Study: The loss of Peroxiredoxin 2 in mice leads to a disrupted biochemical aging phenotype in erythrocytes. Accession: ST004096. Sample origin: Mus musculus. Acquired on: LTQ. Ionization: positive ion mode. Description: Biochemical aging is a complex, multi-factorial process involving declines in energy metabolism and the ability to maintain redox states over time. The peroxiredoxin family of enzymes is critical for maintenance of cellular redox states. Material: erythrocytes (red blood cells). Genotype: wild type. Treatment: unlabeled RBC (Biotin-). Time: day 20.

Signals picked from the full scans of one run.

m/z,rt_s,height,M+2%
586.1,325,1.8e4,-
232.2,325,1.7e4,-
674.7,325,1.7e4,-
612.1,325,1.7e4,-
917.0,325,1.4e4,-
928.2,325,1.3e4,-
534.2,325,4.5e4,-
316.1,325,4.2e4,-
721.6,325,4.0e4,-
268.2,325,3.2e4,-
681.3,325,2.4e4,-
483.4,325,1.9e4,-
861.4,325,1.8e4,-
514.2,325,1.7e4,-
539.5,325,1.1e4,-
570.2,325,3.4e4,-
830.0,325,2.2e4,-
510.3,325,2.0e4,-
867.2,325,1.6e4,-
700.2,325,1.4e4,-
285.2,326,3.8e4,-
512.2,326,2.8e4,-
613.0,326,2.5e4,-
647.1,326,1.9e4,-
688.4,326,1.2e4,-
453.3,326,4.7e4,-
778.4,326,3.8e4,-
540.3,326,2.1e4,-
494.4,326,1.9e4,-
864.1,326,1.8e4,-
600.1,326,1.7e4,-
573.4,326,1.6e4,-
602.3,326,1.5e4,-
559.3,326,1.1e4,-
909.3,326,1.0e4,-
105.1,326,8.8e3,-
854.4,327,5.2e4,-
443.7,327,4.6e4,-
263.2,327,4.4e4,-
776.5,327,2.6e4,-
